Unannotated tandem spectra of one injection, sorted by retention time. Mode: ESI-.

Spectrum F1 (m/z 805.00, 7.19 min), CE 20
- MEDIUM: 361.12	379.02	384.94	400.95	470.94	482.90	487.99	496.95
- STRONG: 281.12	435.04	442.95	492.95	494.88	524.12	524.86	527.00	540.88	552.89	560.95	576.98	600.89	620.91	656.92	664.97	676.96	704.96	784.86	805.00

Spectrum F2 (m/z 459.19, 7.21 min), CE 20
- WEAK: 211.18	285.08	291.09	294.99	300.27	309.00	310.99	314.99	331.33	333.05	334.94	339.03	352.95	368.92	374.94	380.83	390.91	425.20
- MEDIUM: 303.25	312.95	319.00	354.97	358.96	378.95	398.97	418.94	438.91
- STRONG: 459.04

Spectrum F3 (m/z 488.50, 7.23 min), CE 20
- MEDIUM: 281.05	299.02	303.01	315.07	322.99	324.95	326.98	342.98	347.03	348.95	352.92	360.97	362.99	364.91	368.96	382.92	402.97	404.91	430.93	442.21
- STRONG: 305.10	345.05	388.91	408.93	428.95	448.91	468.89	488.23

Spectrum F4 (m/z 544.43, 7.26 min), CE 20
- MEDIUM: 172.07	317.26	330.04	330.98	341.38
- STRONG: 303.25	321.02	334.96	340.95	356.98	360.98	370.97	378.99	380.94	390.90	396.93	400.94	417.04	419.04	420.93	424.91	440.91	460.91	464.91	484.94	504.94	524.95	544.14

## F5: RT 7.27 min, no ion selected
- MEDIUM: 437.40
- STRONG: 427.38	443.78	456.00	462.50	489.83	541.00

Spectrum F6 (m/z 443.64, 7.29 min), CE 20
- WEAK: 256.00	293.96	316.17	316.97	339.92	340.92	353.81	357.85	380.02	383.90	397.33
- MEDIUM: 186.98	207.14	299.89	302.02	304.20	304.40	305.24	320.02	343.96	364.01	375.95	382.99	403.04	403.97	423.90
- STRONG: 303.20	443.94

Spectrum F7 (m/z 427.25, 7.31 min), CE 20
- WEAK: 255.01	262.99	281.05	291.10	299.01	301.07	302.98	306.99	317.05	319.59	338.99	341.01	349.25	358.91	362.92	379.18
- MEDIUM: 283.00	303.60	319.01	323.04	327.01	342.95
- STRONG: 303.24	347.00	366.97	386.95	406.94	426.95

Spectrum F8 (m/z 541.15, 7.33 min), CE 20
- MEDIUM: 304.95	309.05	324.96	330.94	339.00	353.01	354.95	364.95	367.02	372.99	392.96	416.96	420.91	436.96	440.94	452.91	456.96	460.92	473.13	480.94	500.94	520.92	522.97
- STRONG: 337.01	356.97	376.97	396.95	540.96

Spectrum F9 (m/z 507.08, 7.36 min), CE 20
- WEAK: 299.00	311.05	339.00	360.93	366.98	374.91	386.91	442.90
- MEDIUM: 317.01	323.01	340.99	343.02	346.99	359.00	362.99	378.96	382.95	401.05	402.98	406.94	420.94	446.93
- STRONG: 303.23	371.22	426.94	466.95	486.91	506.92

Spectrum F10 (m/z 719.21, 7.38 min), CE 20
- STRONG: 307.00	321.15	327.12	383.06	396.95	410.96	426.97	434.93	449.08	452.93	462.94	478.92	488.87	492.90	494.98	529.01	534.95	550.99	552.88	578.96	598.97	614.88	618.88	638.86	658.88	679.00	698.90	718.86

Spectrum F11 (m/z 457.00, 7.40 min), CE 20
- WEAK: 205.18	302.98	307.02	308.98	310.98	313.01	329.03	337.06	337.98	348.95	350.93	369.23	374.80	389.02	392.90	437.12
- MEDIUM: 301.06	303.25	305.07	330.99	333.01	353.00	376.93	416.92
- STRONG: 356.97	396.93	436.93	456.92

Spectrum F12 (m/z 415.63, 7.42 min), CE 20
- WEAK: 119.10	157.10	158.91	201.00	242.95	269.96	272.05	283.25	297.98	303.90	308.09	312.08	327.99	331.96	336.10	369.30	370.06	375.98	387.45	396.15
- MEDIUM: 179.02	302.04	315.95	351.95	355.98	395.98	398.04
- STRONG: 415.97

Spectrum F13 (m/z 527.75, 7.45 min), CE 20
- MEDIUM: 211.00	247.04	248.99	251.00	275.04	316.14	320.05	321.97	323.96	334.96	354.12	354.96	360.01	364.01	383.86	387.99	400.95	403.93	407.98	427.99	447.91	459.92	463.85	507.91
- STRONG: 231.00	270.97	467.92	527.92

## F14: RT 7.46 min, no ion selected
- MEDIUM: 477.71
- STRONG: 426.47	489.50

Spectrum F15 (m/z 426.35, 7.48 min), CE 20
- MEDIUM: 172.06	209.12	253.01	281.94	283.12	298.95	303.04	305.98	320.99	322.88	337.98	338.95	341.90	343.09	346.00	352.94	358.95	386.95	387.14
- STRONG: 319.05	320.15	347.00	365.96	366.95	405.93	406.93	425.97	426.38

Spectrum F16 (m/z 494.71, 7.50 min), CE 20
- WEAK: 283.16	305.02	306.99	309.06	319.05	332.99	348.95	366.99	388.91	390.96
- MEDIUM: 303.01	311.04	312.99	323.00	330.97	355.01	368.96	370.97	374.95	384.95	394.94	414.94	447.03	474.91
- STRONG: 350.98	434.92	454.91	494.92

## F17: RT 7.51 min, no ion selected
- MEDIUM: 409.71
- STRONG: 430.33	488.25	560.00	662.43

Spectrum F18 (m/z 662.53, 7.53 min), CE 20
- MEDIUM: 329.04	344.98	348.01	373.01	384.95	391.05	402.94	410.95	438.95	440.86	476.96	482.92	484.89	494.97	526.96	542.95	562.89	599.00	602.83	645.10
- STRONG: 352.06	394.96	413.00	478.98	518.94	538.90	582.93	622.86

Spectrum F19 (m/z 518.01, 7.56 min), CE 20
- WEAK: 302.22	303.96	305.09	306.00	331.10	344.97	349.96	358.30	373.95	413.93	425.95	437.92
- MEDIUM: 172.14	280.99	313.98	330.04	333.94	345.97	354.02	369.97	393.96	417.94	457.89	477.96	497.93	518.23
- STRONG: 499.98	517.93

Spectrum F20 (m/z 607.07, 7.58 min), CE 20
- MEDIUM: 322.99	337.07	343.08	354.95	356.99	362.96	365.00	376.99	396.96	399.07	406.90	408.99	442.91	458.89	462.96	466.89	482.94	486.92	526.89	543.24	566.97
- STRONG: 382.95	402.98	422.99	506.90	546.90	586.89	606.93

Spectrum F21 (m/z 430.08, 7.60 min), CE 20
- WEAK: 103.25	169.15	212.99	257.08	281.99	288.10	293.93	302.02	306.01	320.97	321.98	346.02	366.51	390.12	411.90
- MEDIUM: 172.07	193.14	303.99	310.00	326.05	342.04	349.97	369.97	384.09	389.92
- STRONG: 330.09	409.91	429.97

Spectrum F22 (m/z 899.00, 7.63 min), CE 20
- STRONG: 297.30	304.98	335.10	336.99	418.95	424.91	434.97	448.95	496.90	524.96	528.97	532.90	552.92	560.92	564.96	594.92	614.89	648.89	654.90	674.93	694.90	734.89	778.81	818.86	858.84	878.81	898.84	899.37

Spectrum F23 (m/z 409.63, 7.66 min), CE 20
- WEAK: 133.94	153.00	195.05	236.98	243.98	246.02	302.01	303.99	304.98	310.02	326.00	329.13	340.92	341.98	346.03	388.91	409.66
- MEDIUM: 132.95	300.94	306.03	325.14	330.00	350.00	369.95
- STRONG: 130.99	389.94	409.27	409.95

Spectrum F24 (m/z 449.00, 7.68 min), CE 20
- WEAK: 313.06	369.19	387.19
- MEDIUM: 265.10	284.96	300.97	317.09	320.99	324.97	326.99	328.91	334.95	341.00	342.96	348.95	360.98	363.00	365.01	380.98	408.96	412.71	430.98
- STRONG: 305.08	344.96	368.96	388.89	428.92	448.90

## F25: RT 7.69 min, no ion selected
- STRONG: 416.82	455.78	486.75

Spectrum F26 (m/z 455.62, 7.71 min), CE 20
- WEAK: 138.02	179.08	223.17	239.07	241.15	315.94	329.99	341.91	345.94	348.04	353.98	372.08	407.93
- MEDIUM: 283.01	308.05	312.00	331.99	335.95	355.97	376.05	378.00	395.93	409.31	412.15	415.91
- STRONG: 435.92	455.27	455.99

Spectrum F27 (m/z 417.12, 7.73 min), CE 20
- WEAK: 217.01	230.99	274.99	289.01	292.97	301.04	303.05	309.04	315.00	326.99	332.97	339.19	340.92	350.95	372.95	398.96
- MEDIUM: 273.07	310.97	312.95	316.98	329.10	336.97	349.00	353.05
- STRONG: 356.92	376.91	396.94	416.94

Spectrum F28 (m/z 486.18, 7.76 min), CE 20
- WEAK: 117.13	167.02	229.01	297.97	316.01	318.06	321.04	322.01	345.98	363.95	366.01	399.98	440.22
- MEDIUM: 306.31	311.11	312.20	313.12	335.05	341.97	386.00	405.89	425.99	445.94	450.20	465.97	468.10
- STRONG: 314.08	486.01

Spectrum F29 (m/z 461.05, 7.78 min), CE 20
- WEAK: 197.15	396.94
- MEDIUM: 251.01	276.96	289.03	297.15	301.06	309.11	313.10	321.02	333.00	334.98	337.01	340.99	350.96	355.04	356.99	359.01	360.90	372.94	377.00
- STRONG: 316.99	380.94	400.95	420.92	440.94	460.91	461.25

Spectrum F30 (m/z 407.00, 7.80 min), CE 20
- WEAK: 217.06	219.04	274.84	279.05	299.02	307.19	311.36	326.97	327.25	339.15	340.88	342.94	361.16	379.02
- MEDIUM: 282.99	292.89	301.03	302.98	306.98	310.94	319.06	322.99	347.27	386.95	388.95
- STRONG: 346.99	366.97	406.96

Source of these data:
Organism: Mus musculus
Instrument: ABI Sciex 5500 QTrap
Method: precursor scan 283, negative mode, C18
Genotype: Gpx4 knockout
Material: embryonic eye lens
Time: embryonic day 18.5
This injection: chromatography: Reversed phase; Thermo Accucore C18 (100 x 4.6mm, 2um); sample source: Eye lens tissue
Title: Deficiency in glutathione peroxidase 4 (GPX4) results in abnormal lens development and newborn cataract
